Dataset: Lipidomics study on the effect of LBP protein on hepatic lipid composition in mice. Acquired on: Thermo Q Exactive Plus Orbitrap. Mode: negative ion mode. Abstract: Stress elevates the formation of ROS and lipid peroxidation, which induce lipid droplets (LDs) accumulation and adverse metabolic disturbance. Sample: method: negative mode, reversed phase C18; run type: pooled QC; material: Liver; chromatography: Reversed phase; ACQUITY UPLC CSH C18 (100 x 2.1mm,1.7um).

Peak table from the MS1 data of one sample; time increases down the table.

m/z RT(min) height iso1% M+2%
200.8583 0.82 4.5e6 - -
258.9006 0.82 2.0e6 - -
417.8757 0.82 1.8e6 40 13
207.8362 0.91 2.2e6 - -
205.8392 0.91 2.2e6 - -
201.8015 0.93 7.0e6 - -
330.0465 0.93 1.8e6 - -
368.0767 0.96 1.6e7 11 1
512.2686 0.96 1.4e7 31 -
466.1234 0.96 4.8e6 17 -
377.0854 0.96 4.5e6 15 34
256.0493 0.96 2.1e6 - -
387.1144 0.96 2.1e6 - -
342.9872 0.96 1.9e6 16 -
228.0509 0.96 1.9e6 - -
254.9814 0.96 1.7e6 - -
514.2840 0.97 7.0e7 30 5
279.0387 0.97 5.6e7 10 32
267.0733 0.97 1.1e7 11 1
250.9511 0.97 5.1e6 - -
245.0430 0.97 3.1e6 7 33
283.0682 0.97 2.9e6 11 -
639.2998 0.97 2.7e6 33 13
323.0882 0.97 1.8e6 11 -
306.0576 0.97 1.5e6 - -
243.0620 0.99 3.2e7 11 1
215.0323 0.99 1.6e7 6 34
218.1029 0.99 6.0e6 9 -
403.0449 0.99 4.8e6 20 -
256.0591 0.99 4.5e6 9 30
271.0039 0.99 4.5e6 4 8
269.0434 0.99 1.7e6 - -
286.9778 0.99 1.4e6 - -
357.0550 1.01 8.3e6 15 -
498.2895 1.01 6.9e6 25 -
289.0676 1.01 5.2e6 12 -
582.2726 1.01 2.7e6 28 -
367.1050 1.01 2.5e6 20 -
293.0485 1.01 1.6e6 - -
333.0938 1.04 3.3e6 12 -
269.0877 1.06 5.3e6 11 -
297.1129 1.06 3.2e6 - -
328.1070 1.06 1.7e6 - -
598.2463 1.06 1.6e6 29 -
484.1758 1.06 1.6e6 24 -
533.3121 1.12 2.6e6 31 7
405.2646 1.12 1.8e6 22 -
453.2858 1.15 1.1e7 29 5
329.2332 1.15 2.2e6 21 3
491.2416 1.15 1.8e6 27 8
271.0975 1.17 4.2e6 17 -
451.2701 1.17 2.6e6 25 -
407.2803 1.21 6.7e6 28 4
499.3076 1.21 1.7e6 31 -
265.1479 1.24 2.0e6 14 7
293.1758 1.26 3.7e6 20 2
313.2383 1.33 4.2e6 19 2
361.2384 1.33 3.6e6 - -
666.0603 1.33 2.8e6 49 14
619.2893 1.40 2.7e6 32 7
586.3157 1.42 1.6e6 30 -
337.2384 1.44 2.0e6 22 2
562.3155 1.46 4.8e6 32 -
410.2370 1.46 2.9e6 21 -
498.2628 1.46 2.2e6 30 -
386.2370 1.49 8.6e6 24 4
251.1650 1.49 2.0e6 18 -
612.3309 1.51 1.2e8 33 8
507.2727 1.51 5.2e6 24 -
343.2277 1.51 4.0e6 22 -
325.1842 1.51 1.9e6 - -
552.3096 1.53 3.0e6 40 -
474.2627 1.53 1.6e6 26 -
512.2991 1.53 1.6e6 - -
293.2122 1.53 1.5e6 24 -
1179.6629 1.53 1.5e6 74 29
295.2276 1.55 3.6e6 20 -
1091.6118 1.55 3.3e6 65 31
656.3206 1.55 3.1e6 35 -
1155.6622 1.55 1.8e6 58 33
327.2328 1.55 1.8e6 - -
524.2780 1.58 2.4e8 31 5
588.3311 1.58 9.0e7 31 7
1131.6644 1.58 2.5e6 52 24
1049.5649 1.60 2.7e6 55 20
528.3094 1.60 2.4e6 40 -
538.3149 1.62 8.9e6 27 -
1067.6114 1.62 4.4e6 47 19
624.2035 1.62 1.7e6 39 -
1043.6119 1.64 5.8e6 58 21
362.2371 1.64 4.3e6 17 -
319.2277 1.64 3.3e6 21 -
1025.5656 1.64 2.5e6 61 24
1107.6643 1.64 2.0e6 68 29
632.3205 1.64 1.9e6 39 -
500.2783 1.66 1.4e8 30 5
564.3308 1.66 1.4e8 31 6
504.3098 1.66 3.9e6 33 -
1083.6639 1.66 2.0e6 57 -
1001.5648 1.66 1.5e6 60 -
450.2625 1.68 5.3e6 32 6
1019.6114 1.68 3.2e6 53 20
388.2527 1.71 5.7e6 24 4
339.1998 1.71 1.9e6 25 -
509.2882 1.73 3.5e6 28 6
476.2782 1.75 5.2e7 25 4
483.2728 1.75 6.6e6 24 13
526.3155 1.75 1.8e6 27 -
615.3507 1.75 1.5e6 22 -
590.3471 1.77 6.4e6 31 8
527.2970 1.82 2.1e6 18 -
473.2826 1.86 3.6e6 26 5
293.2122 1.86 2.3e6 20 -
502.2945 1.90 3.0e6 31 -
366.2649 1.90 1.8e6 25 -
608.3190 1.95 2.0e6 34 -
540.3303 1.99 3.7e8 29 6
1035.6643 1.99 1.6e7 58 19
480.3096 2.01 1.5e7 25 5
1061.6799 2.01 3.5e6 57 16
528.3095 2.01 2.2e6 31 -
584.3208 2.01 1.6e6 39 -
506.3249 2.04 2.0e6 - -
540.3695 2.04 1.7e6 - -
566.3465 2.06 5.4e7 30 6
947.6118 2.06 9.2e6 54 17
295.2277 2.06 5.5e6 17 -
336.2544 2.06 2.5e6 24 -
255.2328 2.06 1.7e6 20 -
452.2783 2.10 2.3e8 24 4
905.5646 2.10 4.4e6 50 13
973.6274 2.15 3.8e6 50 18
931.5804 2.17 3.4e6 45 16
478.2939 2.19 1.3e8 26 4
342.2649 2.19 2.2e6 22 -
350.2700 2.22 3.3e6 25 -
957.5957 2.22 1.5e6 64 16
554.3465 2.33 7.0e6 30 6
511.3040 2.33 2.3e6 26 6
504.3098 2.33 1.6e6 28 -
451.2873 2.35 2.8e6 - -
436.2833 2.37 8.7e6 24 3
453.1949 2.37 1.8e6 31 9
410.2734 2.42 4.9e6 28 3
271.2278 2.44 2.1e6 17 -
466.2938 2.46 7.9e6 24 5
462.2991 2.46 3.5e6 24 -
312.2544 2.46 3.3e6 19 2
401.1425 2.49 8.4e6 31 4
301.2171 2.49 3.3e6 20 2
377.1425 2.62 8.8e6 29 3
297.2434 2.62 5.6e6 20 2
338.2700 2.62 3.2e6 21 2
422.1403 2.62 1.7e6 26 6
654.3601 2.64 1.8e6 51 16
277.2171 2.69 1.4e6 17 -
1091.7267 2.73 4.1e6 61 23
568.3620 2.75 1.6e8 31 6
326.2700 2.77 7.8e6 20 3
508.3407 2.77 5.3e6 29 -
271.2278 2.77 2.6e6 14 -
636.3500 2.77 2.5e6 29 -
450.3012 2.77 2.1e6 34 -
378.3013 2.77 2.1e6 29 -
440.3170 2.77 1.9e6 29 -
327.2329 2.80 5.8e7 25 3
426.3015 2.80 8.8e6 24 3
655.4738 2.80 3.7e6 54 15
612.3531 2.80 2.1e6 39 6
594.3784 2.80 1.6e6 29 -
366.3013 2.80 1.5e6 31 -
472.1557 2.80 1.5e6 - -
738.3963 2.80 1.4e6 61 19
754.3909 2.82 4.1e6 61 19
352.2856 2.84 9.8e6 23 3
1003.6746 2.84 4.2e6 57 20
427.1581 2.87 1.7e7 32 4
386.2734 2.87 1.6e7 23 4
514.1664 2.87 2.4e6 47 11
416.3169 2.87 2.2e6 25 -
480.3094 2.89 3.1e8 26 5
961.6275 2.93 1.0e7 49 16
580.2352 2.93 2.3e6 40 11
635.5074 3.00 1.9e6 39 9
340.2856 3.02 1.5e6 24 -
427.2870 3.02 1.5e6 26 -
392.3171 3.04 6.7e6 25 5
506.3250 3.04 4.3e6 29 -
548.2972 3.04 4.0e6 24 -
429.1950 3.04 1.9e6 30 6
412.2891 3.06 2.2e7 26 4
403.1582 3.06 1.3e7 27 5
667.5336 3.06 1.2e7 42 9
666.5370 3.06 2.9e6 - -
490.1661 3.06 2.0e6 39 7
353.1424 3.06 1.9e6 20 -
724.4590 3.06 1.5e6 57 22
370.2961 3.06 1.5e6 23 -
303.2328 3.08 2.3e7 20 3
706.3910 3.08 2.3e6 52 20
